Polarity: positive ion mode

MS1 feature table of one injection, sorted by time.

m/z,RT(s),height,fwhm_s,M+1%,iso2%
924.879,156,5.8e3,2,-,-
924.475,156,4.9e3,2,-,-
679.642,156,4.6e3,3,-,-
710.220,156,7.6e4,2,-,-
709.795,156,7.4e4,2,6,5
828.090,156,6.6e4,2,5,-
827.925,156,4.5e4,2,146,-
828.421,156,4.4e4,2,-,-
710.362,156,4.3e4,2,-,-
660.775,156,2.7e4,2,-,-
621.319,156,2.7e4,2,-,-
621.448,156,2.6e4,2,-,-
660.917,156,2.4e4,2,-,-
709.651,156,2.4e4,2,38,10
679.067,156,2.3e4,3,-,-
770.738,156,2.3e4,2,-,-
710.505,156,2.2e4,2,-,-
621.573,156,2.1e4,2,-,-
621.195,156,2.0e4,2,65,-
770.567,156,2.0e4,2,103,-
679.214,156,1.9e4,2,-,-
660.634,156,1.9e4,2,-,-
827.749,156,1.7e4,2,-,-
993.503,156,1.7e4,2,-,-
678.928,156,1.6e4,2,-,-
792.076,156,1.6e4,2,75,-
993.704,156,1.6e4,2,-,-
828.756,156,1.5e4,2,-,-
834.414,156,1.5e4,3,-,-
679.354,156,1.5e4,2,-,-
791.910,156,1.2e4,2,133,-
993.303,156,1.1e4,2,31,-
834.247,156,1.1e4,2,124,-
993.905,156,1.0e4,2,-,-
715.356,156,1.0e4,3,-,-
834.747,156,1.0e4,2,-,-
679.495,156,9.7e3,3,-,-
578.176,156,9.2e3,2,63,-
715.215,156,8.6e3,2,-,-
594.435,156,8.2e3,2,-,-
621.072,156,8.1e3,2,-,-
594.312,156,8.0e3,2,-,-
578.556,156,7.6e3,3,-,-
660.487,156,7.5e3,2,-,-
770.401,156,7.0e3,3,60,-
994.105,156,6.6e3,2,-,-
621.826,156,6.4e3,3,-,-
678.778,156,6.4e3,3,39,-
594.185,156,6.1e3,2,53,-
715.793,156,6.0e3,3,-,-
594.563,156,5.9e3,2,-,-
782.577,156,5.7e3,2,84,-
670.774,156,5.4e3,2,68,-
791.743,156,5.4e3,2,70,-
777.062,156,5.1e3,3,-,-
950.286,156,5.0e3,3,-,-
671.208,156,4.5e3,3,-,-
925.079,156,4.4e3,2,-,-
652.804,157,4.2e4,2,61,-
827.759,157,1.6e4,3,-,-
448.188,157,1.2e4,2,78,-
670.920,157,8.0e3,2,-,-
749.390,157,7.2e3,2,-,-
642.624,157,6.7e3,2,-,-
671.069,157,6.2e3,3,-,-
678.788,157,5.7e3,3,-,-
642.337,157,5.5e3,3,-,-
749.225,157,5.3e3,3,116,-
749.725,157,4.7e3,2,-,-
642.768,157,4.6e3,3,-,-
745.420,157,1.3e4,2,31,-
573.759,157,5.3e3,2,-,-
993.097,157,4.4e3,2,-,-
392.187,157,8.8e3,2,34,-
373.214,157,6.3e3,2,40,-
261.795,157,4.4e3,2,-,-
574.696,158,1.1e4,2,-,-
574.294,158,8.3e3,2,-,-
574.897,158,6.4e3,2,-,-
456.849,158,4.8e3,2,-,-
574.497,158,1.3e4,2,-,-
717.863,158,5.1e3,2,59,-
477.057,158,5.1e3,3,-,-
350.110,159,6.4e3,2,32,-
677.351,159,4.4e3,2,-,-
390.803,159,5.2e3,3,-,-
371.228,160,6.0e4,2,14,-
409.182,160,1.5e4,2,-,-
495.261,160,6.3e3,2,-,-
495.089,160,5.5e3,2,62,-
361.186,160,4.8e3,2,-,-
519.769,160,4.7e3,3,62,-
593.906,160,1.9e4,2,-,-
594.106,160,1.7e4,2,-,-
389.254,160,1.5e4,3,17,-
593.706,160,1.3e4,2,15,-
594.307,160,1.0e4,2,-,-
742.131,160,6.2e3,3,59,-
360.932,160,6.0e3,2,40,-
480.904,160,5.6e3,2,74,-
741.881,160,4.8e3,2,113,-
118.122,160,4.7e3,8,-,-
728.044,160,4.7e3,3,83,-
687.320,161,1.1e4,2,70,-
667.093,161,8.8e3,2,-,-
699.353,161,8.3e3,2,45,-
666.837,161,6.2e3,2,82,-
699.101,161,5.4e3,2,132,-
584.975,161,5.3e3,2,64,-
701.766,161,4.4e3,2,-,-
272.186,161,1.2e4,3,-,-
215.125,161,1.0e4,4,-,-
141.000,161,5.9e3,27,-,-
543.616,161,1.8e4,2,88,-
417.452,161,5.9e3,2,42,-
272.183,162,9.8e3,3,-,-
617.361,162,9.5e3,2,31,-
777.886,162,3.8e4,2,51,-
777.634,162,2.5e4,2,142,-
766.563,162,1.3e4,3,-,-
407.187,162,8.4e3,3,-,-
766.959,162,6.3e3,4,-,-
787.368,162,6.3e3,2,54,-
541.285,162,6.2e3,2,64,-
429.171,162,5.0e3,2,-,-
766.159,162,4.6e3,2,-,-
787.117,162,4.5e3,2,135,-
758.973,162,5.9e4,2,4,-
758.775,162,5.2e4,2,12,-
759.170,162,4.9e4,2,-,-
759.373,162,2.8e4,2,-,-
948.459,162,2.7e4,3,12,-
758.573,162,2.4e4,2,64,-
948.210,162,2.3e4,2,95,-
948.963,162,1.3e4,2,-,-
147.091,162,1.2e4,4,14,-
766.360,162,1.2e4,2,16,-
947.962,162,9.4e3,2,-,-
957.696,162,5.0e3,2,98,-
793.184,162,4.7e3,2,-,-
766.759,163,1.0e4,3,-,-
957.948,163,5.6e3,3,64,-
766.166,163,4.7e3,3,-,-
749.372,163,8.5e3,2,49,-
511.758,163,1.1e4,2,-,-
573.309,163,6.7e3,2,55,-
681.672,163,6.4e3,2,99,-
465.921,163,6.2e3,2,62,-
749.120,163,5.1e3,2,132,-
511.507,164,9.4e3,2,78,-
517.260,164,4.8e3,3,61,-
257.979,164,4.6e3,2,-,-
622.797,164,6.8e3,2,72,-
948.958,164,9.3e3,2,-,-
394.873,164,6.1e3,2,68,-
478.237,165,4.3e4,2,52,-
478.487,165,4.3e4,2,-,-
637.311,165,1.8e4,2,105,-
478.988,165,1.0e4,1,-,-
413.883,165,9.1e3,2,63,-
487.973,165,7.9e3,2,30,-
487.722,165,7.6e3,2,62,-
506.270,165,7.3e3,3,57,-
400.584,165,4.3e3,2,64,-
538.531,165,2.9e4,2,80,-
415.253,165,5.6e4,2,15,-
538.783,165,3.6e4,2,-,-
453.207,165,1.8e4,2,19,11
539.282,165,1.1e4,2,-,-
431.228,165,1.1e4,2,-,-
431.028,165,8.9e3,2,-,-
717.702,165,6.3e3,2,121,-
432.493,165,5.5e3,1,-,-
437.449,165,4.9e3,1,-,-
548.267,165,4.9e3,2,36,-
599.389,166,2.9e4,2,30,6
300.199,166,1.4e4,3,34,-
431.433,166,5.0e3,2,-,-
257.975,166,4.6e3,2,-,-
343.129,166,7.4e3,2,-,-
397.227,167,3.0e4,2,39,-
583.308,167,7.0e3,3,81,-
456.235,167,5.7e3,2,-,-
248.223,167,1.1e4,2,-,-
443.830,167,5.2e3,2,-,-
554.276,167,4.5e3,2,-,-
443.626,167,8.1e3,2,-,-
443.426,167,6.3e3,2,-,-
441.788,167,4.8e3,2,55,-
451.212,167,9.9e3,2,16,-
446.260,167,4.8e3,2,-,-
609.299,168,7.6e3,2,-,-
438.210,168,5.8e3,2,76,-
305.152,168,5.6e3,2,45,-
409.199,168,7.8e3,2,79,-
443.269,168,7.1e3,2,-,-
257.975,168,4.6e3,5,-,-
640.138,168,4.4e3,4,-,-
141.002,169,5.9e3,5,-,-
118.122,169,4.7e3,2,-,-
